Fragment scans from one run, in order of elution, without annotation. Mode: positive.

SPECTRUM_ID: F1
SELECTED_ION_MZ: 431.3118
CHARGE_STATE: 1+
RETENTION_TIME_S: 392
106.0502 = 389
145.0607 = 572
163.0712 = 110
187.0710 = 49
253.1949 = 65
271.2053 = 215
280.2630 = 156
298.2737 = 346
326.2685 = 865
395.2910 = 181
413.3009 = 999
431.3141 = 182

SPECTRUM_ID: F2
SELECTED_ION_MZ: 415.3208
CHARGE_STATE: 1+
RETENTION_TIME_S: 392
81.0704 = 32
85.0652 = 23
89.0602 = 28
95.0858 = 28
109.1015 = 40
119.0857 = 53
135.1169 = 23
147.1163 = 22
161.1321 = 36
175.1117 = 28
203.1792 = 23
255.2108 = 22
261.2213 = 26
297.2211 = 41
374.3044 = 32
379.2996 = 52
397.3095 = 222
415.3193 = 999

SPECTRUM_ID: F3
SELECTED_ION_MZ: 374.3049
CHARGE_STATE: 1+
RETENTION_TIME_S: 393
100.0743 = 58
121.0992 = 39
135.1148 = 85
147.1166 = 72
149.1323 = 69
161.1322 = 83
175.1478 = 70
201.1633 = 67
203.1426 = 38
215.1792 = 58
229.1592 = 66
243.1736 = 43
321.2572 = 369
339.2678 = 884
356.2955 = 710
357.2784 = 123
374.3058 = 999

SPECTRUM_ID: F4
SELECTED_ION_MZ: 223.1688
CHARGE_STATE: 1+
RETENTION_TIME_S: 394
79.0549 = 112
81.0704 = 247
93.0702 = 479
95.0859 = 379
107.0858 = 464
109.1013 = 294
121.0648 = 109
121.1013 = 390
123.1167 = 101
131.0856 = 147
135.0802 = 328
149.0959 = 346
153.0907 = 228
163.1480 = 999
167.1065 = 189
187.1479 = 391
205.1585 = 579
223.1689 = 582

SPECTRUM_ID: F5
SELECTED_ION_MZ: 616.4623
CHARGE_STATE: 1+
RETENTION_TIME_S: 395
85.1017 = 191
87.0445 = 79
89.0602 = 999
99.1171 = 41
117.0912 = 73
131.0703 = 58
133.0859 = 880
141.1636 = 73
177.1120 = 380
221.1381 = 114
229.2161 = 51
273.2421 = 91
283.1749 = 53
459.2792 = 242
599.4357 = 460
616.4625 = 653

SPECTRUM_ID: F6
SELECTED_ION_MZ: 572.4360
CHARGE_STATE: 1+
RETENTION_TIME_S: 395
85.1017 = 194
87.0445 = 67
89.0602 = 999
117.0911 = 54
133.0859 = 924
141.1634 = 77
177.1120 = 364
221.1380 = 105
273.2421 = 77
283.1746 = 55
327.2013 = 58
371.2274 = 47
415.2531 = 340
555.4097 = 525
572.4367 = 521

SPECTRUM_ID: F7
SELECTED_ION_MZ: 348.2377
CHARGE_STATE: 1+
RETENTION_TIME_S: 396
81.0704 = 127
95.0859 = 594
109.1014 = 184
151.1480 = 999
211.1690 = 239
271.1900 = 576

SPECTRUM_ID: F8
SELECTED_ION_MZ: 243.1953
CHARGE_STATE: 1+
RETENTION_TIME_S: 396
81.0704 = 177
83.0860 = 285
95.0859 = 735
97.1016 = 97
109.1014 = 735
123.1169 = 135
165.1637 = 669
183.1742 = 999
189.1636 = 79

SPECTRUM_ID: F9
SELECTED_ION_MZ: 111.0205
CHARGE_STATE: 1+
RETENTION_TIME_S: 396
87.0046 = 40
88.0047 = 999
97.0099 = 805
106.0151 = 65

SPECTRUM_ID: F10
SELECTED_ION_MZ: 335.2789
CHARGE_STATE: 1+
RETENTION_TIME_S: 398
85.1017 = 127
89.0602 = 655
107.0705 = 74
133.0859 = 452
151.0963 = 78
177.1120 = 113
195.1225 = 999
335.2783 = 111

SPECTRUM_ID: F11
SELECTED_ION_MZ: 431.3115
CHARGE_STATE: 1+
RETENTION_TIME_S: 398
106.0501 = 436
116.0346 = 40
145.0607 = 702
151.0756 = 49
163.0710 = 114
187.0714 = 56
251.2366 = 105
271.2058 = 125
280.2623 = 165
298.2735 = 293
326.2684 = 916
395.2916 = 242
413.3009 = 999
431.3138 = 127

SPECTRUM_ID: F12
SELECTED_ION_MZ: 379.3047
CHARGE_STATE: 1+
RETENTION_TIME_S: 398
85.1017 = 191
89.0602 = 999
133.0859 = 865
151.0962 = 82
177.1119 = 160
195.1227 = 76
239.1486 = 834
379.3041 = 206

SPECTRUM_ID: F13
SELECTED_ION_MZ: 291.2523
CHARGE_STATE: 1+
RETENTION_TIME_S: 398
85.1017 = 198
89.0602 = 999
107.0705 = 67
133.0859 = 228
151.0964 = 875

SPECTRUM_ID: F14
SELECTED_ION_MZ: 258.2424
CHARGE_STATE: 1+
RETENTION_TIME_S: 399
212.2372 = 26
230.2475 = 508
240.2318 = 198
258.2424 = 999

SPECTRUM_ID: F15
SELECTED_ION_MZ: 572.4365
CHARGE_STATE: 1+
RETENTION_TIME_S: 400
85.1017 = 203
87.0445 = 81
89.0602 = 999
117.0913 = 85
133.0859 = 864
141.1640 = 77
177.1121 = 352
185.1905 = 42
221.1379 = 97
229.2160 = 155
273.2425 = 111
283.1744 = 63
415.2534 = 210
555.4099 = 593
572.4377 = 573

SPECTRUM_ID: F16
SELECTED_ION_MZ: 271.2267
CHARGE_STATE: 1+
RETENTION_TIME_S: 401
81.0704 = 196
83.0861 = 229
85.1017 = 315
95.0859 = 360
97.1016 = 305
109.1014 = 206
111.1170 = 213
113.0963 = 575
121.1014 = 107
123.1170 = 143
133.1010 = 118
147.1167 = 108
151.1481 = 148
217.1948 = 435
225.2209 = 193
235.2054 = 280
253.2155 = 133
271.2257 = 999

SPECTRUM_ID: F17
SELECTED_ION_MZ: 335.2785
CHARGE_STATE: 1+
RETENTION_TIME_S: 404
85.1017 = 192
89.0602 = 999
107.0706 = 85
133.0859 = 615
151.0966 = 88
177.1117 = 151
195.1226 = 852
229.2154 = 76
335.2787 = 433

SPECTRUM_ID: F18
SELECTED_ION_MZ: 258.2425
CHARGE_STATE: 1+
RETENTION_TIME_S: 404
230.2475 = 999
240.2319 = 363
258.2424 = 947

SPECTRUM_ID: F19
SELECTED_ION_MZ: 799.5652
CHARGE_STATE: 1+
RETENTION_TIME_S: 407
337.2521 = 52
355.2626 = 999
373.2730 = 139
709.5181 = 47
727.5284 = 124
745.5392 = 80

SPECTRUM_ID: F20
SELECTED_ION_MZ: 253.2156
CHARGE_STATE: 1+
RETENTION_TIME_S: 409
81.0704 = 791
83.0860 = 235
95.0859 = 999
97.1015 = 298
109.1014 = 754
111.1170 = 264
121.1013 = 178
123.1169 = 499
125.1325 = 128
135.1167 = 162
137.1323 = 277
141.1272 = 367
147.1165 = 120
151.1479 = 165
207.2104 = 514
217.1948 = 555
235.2053 = 480
253.2158 = 441

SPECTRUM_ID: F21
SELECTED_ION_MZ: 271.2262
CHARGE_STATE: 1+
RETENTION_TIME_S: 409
81.0704 = 836
83.0860 = 244
95.0859 = 899
97.1015 = 327
109.1014 = 748
111.1170 = 402
121.1012 = 213
123.1169 = 623
125.1323 = 213
135.1167 = 172
137.1324 = 352
141.1273 = 665
151.1480 = 292
207.2105 = 893
217.1949 = 999
235.2054 = 969
253.2159 = 817
271.2240 = 216

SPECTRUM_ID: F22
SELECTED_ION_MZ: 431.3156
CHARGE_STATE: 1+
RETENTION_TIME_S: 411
89.0601 = 41
157.1010 = 50
227.2001 = 146
253.1946 = 266
271.2051 = 999
355.2624 = 130
413.3042 = 673
431.3145 = 518

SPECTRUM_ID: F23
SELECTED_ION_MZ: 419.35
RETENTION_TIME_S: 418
81.0704 = 97
89.0602 = 110
95.0860 = 145
109.1015 = 217
127.1118 = 120
147.1167 = 88
201.1634 = 104
213.1635 = 85
253.1948 = 91
255.2103 = 123
271.2064 = 123
273.2211 = 95
281.2252 = 80
299.2366 = 143
365.3198 = 564
383.3306 = 999
401.3415 = 731
419.3538 = 326

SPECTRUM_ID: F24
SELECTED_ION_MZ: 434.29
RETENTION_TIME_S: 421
89.0060 = 58
120.0114 = 280
122.0271 = 310
132.0477 = 91
133.0316 = 64
150.0582 = 50
160.0425 = 213
161.0266 = 87
178.0530 = 247
179.0370 = 608
196.0636 = 999
256.2628 = 104
313.2728 = 142
326.2684 = 370
358.2405 = 970
398.2705 = 40
416.2779 = 51
434.2912 = 239

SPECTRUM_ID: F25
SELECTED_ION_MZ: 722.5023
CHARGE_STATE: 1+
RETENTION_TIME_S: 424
85.1017 = 122
87.0445 = 195
89.0602 = 750
121.0649 = 75
131.0704 = 132
133.0859 = 772
147.0803 = 70
165.0909 = 77
175.0965 = 100
177.1120 = 301
221.1375 = 58
247.2054 = 191
273.2209 = 48
291.2313 = 369
335.2575 = 116
579.3366 = 41
705.4772 = 453
722.5053 = 999

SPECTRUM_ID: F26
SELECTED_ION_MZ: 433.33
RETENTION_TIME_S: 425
161.1323 = 88
255.2104 = 137
273.2208 = 999
357.2782 = 91
415.3201 = 522
433.3308 = 478

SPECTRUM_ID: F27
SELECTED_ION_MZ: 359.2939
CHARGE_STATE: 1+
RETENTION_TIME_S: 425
81.0704 = 92
95.0859 = 131
107.0858 = 49
109.1015 = 104
121.1012 = 97
135.1167 = 182
149.1324 = 205
163.1478 = 131
177.1633 = 91
181.1223 = 63
189.1637 = 54
195.1376 = 145
209.1535 = 67
249.1845 = 97
263.1996 = 93
323.2725 = 87
341.2836 = 151
359.2939 = 999

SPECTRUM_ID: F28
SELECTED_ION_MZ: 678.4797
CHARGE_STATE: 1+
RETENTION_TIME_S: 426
85.1016 = 144
87.0445 = 188
89.0601 = 784
121.0649 = 92
131.0702 = 125
133.0858 = 814
147.0802 = 62
165.0908 = 117
175.0965 = 77
177.1119 = 308
209.1170 = 62
221.1375 = 77
247.2052 = 214
291.2312 = 414
335.2575 = 115
535.3105 = 61
661.4511 = 594
678.4792 = 999

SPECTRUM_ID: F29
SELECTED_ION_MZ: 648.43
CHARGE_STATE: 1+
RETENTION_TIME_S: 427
85.1017 = 100
87.0445 = 330
89.0602 = 178
103.0393 = 742
131.0702 = 190
133.0859 = 188
147.0650 = 141
165.0907 = 100
175.0964 = 162
177.1120 = 76
191.0911 = 95
235.1159 = 104
247.2054 = 144
291.2314 = 312
335.2571 = 85
505.2639 = 85
631.4045 = 192
648.4313 = 999

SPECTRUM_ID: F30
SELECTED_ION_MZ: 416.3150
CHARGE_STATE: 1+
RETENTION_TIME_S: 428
121.1012 = 43
135.1167 = 103
147.1166 = 70
149.1323 = 44
161.1322 = 101
175.1479 = 65
321.2569 = 74
339.2676 = 297
357.2783 = 999
375.2887 = 419

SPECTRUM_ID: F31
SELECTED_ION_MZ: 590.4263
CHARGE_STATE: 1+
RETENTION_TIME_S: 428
85.1017 = 193
87.0445 = 149
89.0602 = 959
121.0649 = 169
131.0701 = 94
133.0859 = 970
147.0804 = 87
165.0909 = 235
177.1119 = 382
209.1169 = 99
221.1377 = 88
247.2052 = 253
291.2314 = 571
335.2575 = 153
359.2055 = 52
447.2585 = 268
573.3992 = 999
590.4282 = 849

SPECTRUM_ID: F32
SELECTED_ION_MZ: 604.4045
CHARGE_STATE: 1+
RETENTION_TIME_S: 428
85.1017 = 105
87.0445 = 434
89.0601 = 180
103.0393 = 797
121.0650 = 95
131.0703 = 268
133.0859 = 185
147.0650 = 154
165.0909 = 138
175.0963 = 231
191.0914 = 114
235.1158 = 119
247.2054 = 146
291.2314 = 334
335.2581 = 104
461.2375 = 225
587.3782 = 263
604.4051 = 999

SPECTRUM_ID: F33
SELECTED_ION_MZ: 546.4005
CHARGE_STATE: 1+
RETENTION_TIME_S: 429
85.1017 = 126
87.0445 = 77
89.0602 = 579
121.0649 = 171
133.0859 = 625
147.0804 = 59
165.0909 = 220
177.1120 = 250
209.1170 = 117
221.1380 = 59
247.2053 = 190
291.2314 = 383
315.1802 = 56
335.2574 = 145
403.2321 = 364
529.3729 = 999
546.3994 = 468

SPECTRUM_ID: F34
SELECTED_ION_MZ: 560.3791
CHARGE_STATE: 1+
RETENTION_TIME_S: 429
85.1017 = 135
87.0445 = 434
89.0601 = 205
103.0393 = 884
121.0648 = 133
131.0703 = 421
133.0860 = 199
147.0650 = 171
165.0908 = 202
175.0964 = 282
235.1166 = 138
285.1693 = 189
291.2314 = 317
303.2321 = 134
335.2573 = 150
417.2114 = 460
543.3525 = 283
560.3790 = 999

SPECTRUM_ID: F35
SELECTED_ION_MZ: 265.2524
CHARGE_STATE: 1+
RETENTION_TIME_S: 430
81.0704 = 152
83.0860 = 166
95.0859 = 195
97.1015 = 183
107.0858 = 57
109.1014 = 143
111.1170 = 95
121.1012 = 154
123.1169 = 86
135.1168 = 178
137.1323 = 51
149.1323 = 132
151.1481 = 48
163.1479 = 89
165.1634 = 46
177.1633 = 60
247.2416 = 480
265.2522 = 999

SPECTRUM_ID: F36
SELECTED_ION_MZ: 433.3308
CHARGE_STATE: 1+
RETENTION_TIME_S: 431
255.2103 = 271
273.2209 = 999
357.2785 = 95
415.3202 = 599
433.3303 = 761

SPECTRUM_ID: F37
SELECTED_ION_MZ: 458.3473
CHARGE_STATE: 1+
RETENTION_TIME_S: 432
85.1017 = 90
89.0602 = 299
121.0649 = 218
133.0859 = 334
165.0909 = 250
177.1121 = 63
209.1170 = 128
227.1276 = 45
247.2053 = 71
291.2313 = 133
315.1797 = 999
441.3205 = 757
458.3452 = 87

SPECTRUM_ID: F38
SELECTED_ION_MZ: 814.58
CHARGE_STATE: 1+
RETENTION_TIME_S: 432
337.2523 = 62
353.2471 = 91
355.2627 = 999
371.2579 = 44
389.2680 = 54
743.5227 = 42
761.5339 = 337
779.5446 = 61
814.5820 = 332

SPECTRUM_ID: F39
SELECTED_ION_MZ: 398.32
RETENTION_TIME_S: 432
118.0864 = 649
141.1273 = 42
271.1531 = 42
272.1565 = 50
299.1148 = 69
299.2579 = 50
339.1833 = 55
352.3206 = 999
380.3153 = 287

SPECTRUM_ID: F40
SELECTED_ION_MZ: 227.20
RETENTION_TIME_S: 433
81.0704 = 99
83.0860 = 137
93.0702 = 83
95.0859 = 138
97.0652 = 74
97.1016 = 109
107.0858 = 72
109.1014 = 117
111.1170 = 73
121.0649 = 192
121.1013 = 126
125.0962 = 78
135.1167 = 178
139.1115 = 93
149.1324 = 83
191.1792 = 339
209.1899 = 156
227.2002 = 999

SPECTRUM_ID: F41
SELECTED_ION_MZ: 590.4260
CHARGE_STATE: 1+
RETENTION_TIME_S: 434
85.1017 = 155
87.0444 = 133
89.0602 = 919
121.0650 = 173
131.0704 = 99
133.0859 = 912
147.0802 = 84
149.0961 = 67
165.0910 = 191
177.1121 = 339
209.1173 = 105
221.1377 = 92
247.2057 = 179
291.2314 = 479
335.2570 = 129
447.2580 = 276
573.3994 = 999
590.4304 = 818

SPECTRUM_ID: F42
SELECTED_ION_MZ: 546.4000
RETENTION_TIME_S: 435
85.1017 = 111
87.0445 = 106
89.0602 = 667
121.0649 = 189
133.0859 = 735
147.0803 = 76
165.0909 = 204
177.1120 = 285
209.1166 = 131
247.2053 = 180
289.2521 = 103
291.2313 = 380
315.1790 = 62
335.2576 = 145
403.2321 = 429
409.2933 = 89
529.3728 = 999
546.3984 = 401

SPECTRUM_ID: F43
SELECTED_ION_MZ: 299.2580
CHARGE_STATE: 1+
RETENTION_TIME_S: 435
81.0704 = 212
83.0861 = 243
95.0860 = 404
97.1016 = 366
99.0808 = 133
109.1015 = 287
111.1171 = 210
123.1170 = 183
135.1167 = 78
137.1325 = 87
149.1323 = 91
179.1793 = 150
235.2419 = 80
245.2261 = 183
253.2523 = 119
263.2367 = 268
281.2474 = 150
299.2576 = 999

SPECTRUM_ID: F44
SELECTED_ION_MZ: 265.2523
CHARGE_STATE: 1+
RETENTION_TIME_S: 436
81.0704 = 132
83.0860 = 128
95.0859 = 180
97.1015 = 143
107.0858 = 42
109.1015 = 120
111.1171 = 98
121.1014 = 112
123.1169 = 74
135.1167 = 130
137.1326 = 51
149.1324 = 106
151.1483 = 47
163.1480 = 90
165.1635 = 36
177.1637 = 58
247.2417 = 430
265.2522 = 999

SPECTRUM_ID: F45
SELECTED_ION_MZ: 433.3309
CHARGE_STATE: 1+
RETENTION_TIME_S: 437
255.2104 = 426
273.2209 = 999
357.2779 = 122
415.3202 = 625
433.3311 = 800

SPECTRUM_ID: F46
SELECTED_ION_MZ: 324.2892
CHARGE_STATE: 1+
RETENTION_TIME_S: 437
81.0705 = 178
83.0861 = 166
85.1017 = 191
95.0859 = 245
97.1016 = 144
109.1015 = 166
121.1014 = 134
135.1169 = 183
139.1117 = 138
149.1324 = 162
153.1273 = 142
163.1479 = 180
167.1430 = 126
247.2419 = 630
265.2523 = 884
283.2628 = 596
307.2632 = 121
324.2897 = 999

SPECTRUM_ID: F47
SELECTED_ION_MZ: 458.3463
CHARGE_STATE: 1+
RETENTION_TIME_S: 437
85.1016 = 82
89.0602 = 328
121.0650 = 204
133.0859 = 371
165.0910 = 238
177.1123 = 83
209.1172 = 125
247.2053 = 69
291.2316 = 134
315.1797 = 999
422.3491 = 65
440.3654 = 70
441.3207 = 776

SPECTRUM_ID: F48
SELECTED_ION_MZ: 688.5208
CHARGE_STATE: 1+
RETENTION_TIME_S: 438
85.1017 = 126
87.0445 = 90
89.0602 = 999
117.0911 = 123
133.0859 = 774
161.1170 = 49
177.1119 = 350
221.1379 = 90
257.2470 = 145
283.1761 = 52
301.2739 = 107
503.3063 = 62
671.4942 = 458
688.5218 = 839

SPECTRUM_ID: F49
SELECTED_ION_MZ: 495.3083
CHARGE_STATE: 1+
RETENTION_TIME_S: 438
81.0704 = 53
95.0860 = 73
97.1016 = 48
98.9845 = 308
109.1014 = 57
155.0103 = 999
173.0209 = 415
229.0470 = 394
247.0574 = 81

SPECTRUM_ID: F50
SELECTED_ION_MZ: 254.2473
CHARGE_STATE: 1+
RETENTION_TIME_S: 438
81.0704 = 91
83.0861 = 194
95.0860 = 99
97.1016 = 159
100.0761 = 65
109.1014 = 80
111.0808 = 59
111.1171 = 66
114.0916 = 90
121.1013 = 86
123.1169 = 68
128.1069 = 74
135.1168 = 130
149.1324 = 96
163.1477 = 77
219.2105 = 338
237.2209 = 277
254.2475 = 999

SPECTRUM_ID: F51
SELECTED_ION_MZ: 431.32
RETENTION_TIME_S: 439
113.0599 = 42
161.1324 = 41
253.1947 = 116
271.2052 = 999
355.2628 = 117
413.3044 = 560
431.3150 = 438

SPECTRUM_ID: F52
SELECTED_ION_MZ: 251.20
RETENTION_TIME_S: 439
81.0704 = 644
93.0703 = 158
95.0859 = 555
109.1014 = 350
121.1013 = 294
123.1169 = 346
135.1168 = 364
137.1323 = 200
149.1325 = 192
163.1114 = 207
181.1218 = 192
191.1792 = 180
195.1378 = 165
205.1947 = 253
215.1790 = 264
228.1147 = 197
233.1899 = 273
251.2002 = 999

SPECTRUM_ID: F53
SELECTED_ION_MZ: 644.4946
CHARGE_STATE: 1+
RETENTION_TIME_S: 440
85.1016 = 160
87.0445 = 90
89.0602 = 999
95.0861 = 52
97.1018 = 43
111.1172 = 54
117.0912 = 112
133.0859 = 825
177.1120 = 318
221.1385 = 82
257.2467 = 148
301.2726 = 79
447.2962 = 48
459.2786 = 95
627.4678 = 517
644.4965 = 747

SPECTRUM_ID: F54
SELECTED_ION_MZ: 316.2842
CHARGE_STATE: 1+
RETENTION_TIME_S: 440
81.0704 = 51
83.0861 = 78
95.0859 = 43
97.1016 = 97
109.1014 = 43
111.1171 = 72
123.1170 = 48
141.1273 = 127
245.2261 = 124
253.2523 = 65
263.2366 = 155
281.2472 = 99
299.2577 = 999

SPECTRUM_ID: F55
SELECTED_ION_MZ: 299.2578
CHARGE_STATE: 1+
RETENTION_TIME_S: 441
81.0704 = 284
83.0860 = 312
95.0859 = 195
97.1015 = 388
107.0857 = 120
109.1014 = 194
111.1170 = 267
123.1169 = 249
125.1325 = 108
133.1010 = 116
141.1272 = 571
147.1167 = 101
165.1272 = 102
245.2260 = 394
253.2521 = 234
263.2365 = 400
281.2470 = 217
299.2576 = 999

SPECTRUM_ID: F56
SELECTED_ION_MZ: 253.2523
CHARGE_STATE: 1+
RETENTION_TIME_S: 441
81.0704 = 436
83.0861 = 125
95.0859 = 287
97.1015 = 193
109.1014 = 320
111.1170 = 112
123.1169 = 393
137.1325 = 73
141.1272 = 999
169.1588 = 57
235.2418 = 183
253.2522 = 735

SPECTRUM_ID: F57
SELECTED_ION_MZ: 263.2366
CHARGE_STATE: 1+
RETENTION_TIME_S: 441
81.0704 = 130
95.0859 = 175
107.0858 = 85
109.1014 = 151
119.0856 = 56
121.1011 = 94
123.1168 = 100
133.1012 = 103
135.1169 = 68
137.1324 = 49
141.1273 = 74
147.1169 = 71
149.1324 = 73
161.1324 = 83
163.1479 = 72
175.1477 = 66
245.2260 = 517
263.2365 = 999

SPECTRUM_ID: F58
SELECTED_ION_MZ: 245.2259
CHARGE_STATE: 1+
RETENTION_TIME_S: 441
81.0704 = 52
91.0546 = 59
93.0702 = 32
95.0859 = 73
105.0703 = 55
107.0857 = 47
109.1012 = 45
119.0857 = 138
121.1013 = 86
133.1011 = 193
135.1168 = 54
147.1167 = 137
149.1324 = 55
161.1323 = 138
163.1479 = 72
175.1480 = 90
189.1636 = 55
245.2260 = 999

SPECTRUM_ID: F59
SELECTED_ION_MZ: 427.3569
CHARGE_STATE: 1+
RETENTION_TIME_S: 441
81.0705 = 58
95.0859 = 96
109.1015 = 104
121.1012 = 62
133.1010 = 50
165.0909 = 999
175.1482 = 50
177.1636 = 244
189.1636 = 93
191.1795 = 56
193.1587 = 50
201.1637 = 52
203.1794 = 81
205.1222 = 116
219.1737 = 61
391.3376 = 51
409.3477 = 306
427.3593 = 504

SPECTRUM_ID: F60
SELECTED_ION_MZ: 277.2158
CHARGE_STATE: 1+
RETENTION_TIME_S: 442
81.0704 = 78
93.0703 = 107
95.0859 = 119
107.0857 = 91
109.1015 = 74
119.0859 = 62
121.1013 = 133
135.1169 = 120
147.1170 = 70
149.1324 = 68
163.1483 = 64
175.1116 = 62
193.1222 = 129
207.1378 = 82
217.1947 = 51
241.1957 = 65
259.2051 = 113
277.2159 = 999

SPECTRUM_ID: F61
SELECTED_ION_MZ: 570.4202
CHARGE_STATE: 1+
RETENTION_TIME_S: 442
89.0602 = 116
103.0393 = 70
133.0858 = 93
177.1119 = 40
227.2003 = 999
553.3931 = 124
570.4210 = 134

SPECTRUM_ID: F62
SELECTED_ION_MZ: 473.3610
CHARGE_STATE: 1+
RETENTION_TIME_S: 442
81.0703 = 45
95.0859 = 66
109.1014 = 38
121.1011 = 37
131.0861 = 30
149.0963 = 47
161.1324 = 41
167.1064 = 57
277.2165 = 54
293.2484 = 29
305.2475 = 128
307.2645 = 36
413.3417 = 49
419.3309 = 39
427.3571 = 36
437.3408 = 187
455.3523 = 172
473.3601 = 999

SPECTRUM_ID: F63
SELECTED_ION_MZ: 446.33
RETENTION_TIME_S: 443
120.0809 = 999
165.0909 = 67
166.0859 = 901
299.2577 = 41
400.3204 = 531
428.3150 = 125
446.3257 = 337

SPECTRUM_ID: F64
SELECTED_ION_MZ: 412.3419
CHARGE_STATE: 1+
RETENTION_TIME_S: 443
86.0969 = 999
130.0500 = 41
132.1019 = 657
148.0601 = 56
299.2572 = 43
366.3361 = 763
394.3312 = 222
412.3419 = 414

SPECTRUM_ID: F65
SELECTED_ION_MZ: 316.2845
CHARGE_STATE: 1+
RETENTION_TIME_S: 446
81.0704 = 50
83.0860 = 67
95.0858 = 45
97.1016 = 91
111.1171 = 62
123.1170 = 41
141.1274 = 103
245.2261 = 121
253.2524 = 49
263.2366 = 165
281.2471 = 98
299.2577 = 999

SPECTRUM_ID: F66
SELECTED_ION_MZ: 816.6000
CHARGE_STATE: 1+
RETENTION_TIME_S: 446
337.2522 = 51
353.2469 = 47
355.2626 = 999
373.2734 = 138
709.5167 = 79
727.5282 = 261
745.5385 = 230
763.5493 = 181
781.5602 = 131
799.5689 = 62
816.6017 = 72

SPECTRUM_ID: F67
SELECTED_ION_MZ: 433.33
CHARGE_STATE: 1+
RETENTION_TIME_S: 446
255.2105 = 315
273.2209 = 999
289.2159 = 54
357.2786 = 101
397.3051 = 41
415.3192 = 627
433.3345 = 683

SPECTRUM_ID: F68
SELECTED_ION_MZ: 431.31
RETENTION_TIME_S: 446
113.0599 = 45
151.0752 = 56
161.1321 = 42
253.1949 = 111
271.2052 = 999
355.2627 = 134
413.3038 = 598
431.3134 = 523

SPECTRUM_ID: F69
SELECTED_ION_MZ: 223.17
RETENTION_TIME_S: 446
79.0549 = 113
81.0704 = 211
93.0702 = 508
95.0859 = 288
107.0857 = 450
109.1013 = 282
121.1012 = 321
131.0854 = 149
135.0803 = 368
145.1013 = 95
149.0960 = 320
153.0907 = 219
163.1478 = 999
167.1063 = 171
177.1629 = 129
187.1479 = 390
205.1585 = 568
223.1690 = 616

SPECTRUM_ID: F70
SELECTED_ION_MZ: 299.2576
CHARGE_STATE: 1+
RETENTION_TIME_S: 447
81.0704 = 267
83.0861 = 357
95.0860 = 186
97.1016 = 354
107.0859 = 115
109.1014 = 162
111.1171 = 251
123.1169 = 231
125.1328 = 99
133.1008 = 134
141.1272 = 525
161.1322 = 102
179.1428 = 94
245.2260 = 418
253.2524 = 273
263.2362 = 350
281.2472 = 226
299.2577 = 999

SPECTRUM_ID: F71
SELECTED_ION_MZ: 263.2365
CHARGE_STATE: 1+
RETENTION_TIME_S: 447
81.0704 = 174
95.0859 = 191
105.0703 = 55
107.0860 = 76
109.1014 = 154
121.1013 = 84
123.1167 = 95
133.1012 = 95
135.1168 = 82
141.1269 = 55
147.1169 = 89
149.1327 = 78
161.1326 = 81
163.1476 = 76
175.1479 = 90
189.1628 = 55
245.2261 = 507
263.2365 = 999

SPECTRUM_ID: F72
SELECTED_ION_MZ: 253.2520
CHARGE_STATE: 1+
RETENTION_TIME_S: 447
81.0704 = 582
83.0860 = 237
95.0859 = 463
97.1015 = 329
109.1013 = 370
111.1172 = 206
123.1169 = 446
125.1327 = 91
137.1321 = 149
141.1273 = 999
147.1167 = 69
151.1480 = 97
155.1429 = 69
193.1950 = 74
217.1950 = 285
235.2057 = 273
235.2416 = 204
253.2522 = 789

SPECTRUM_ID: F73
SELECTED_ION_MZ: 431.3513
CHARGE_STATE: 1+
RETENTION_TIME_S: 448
81.0704 = 41
83.0860 = 42
97.1016 = 47
151.0752 = 872
177.0907 = 88
191.1063 = 138
203.1064 = 92
205.1221 = 85
217.1219 = 85
221.1169 = 166
231.1376 = 72
253.1949 = 71
271.2052 = 520
355.2623 = 65
413.3038 = 288
413.3426 = 77
431.3557 = 999

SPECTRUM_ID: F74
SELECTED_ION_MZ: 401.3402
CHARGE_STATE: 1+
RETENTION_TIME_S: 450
81.0703 = 54
95.0857 = 142
109.1017 = 54
123.1167 = 42
135.1174 = 64
159.1161 = 60
201.1635 = 44
365.3203 = 207
383.3314 = 999
401.3412 = 776

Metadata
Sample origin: Homo sapiens
MS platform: Q Exactive
Method: Q Exactive
Material: feces
Project: AMG SeedGrant
Repository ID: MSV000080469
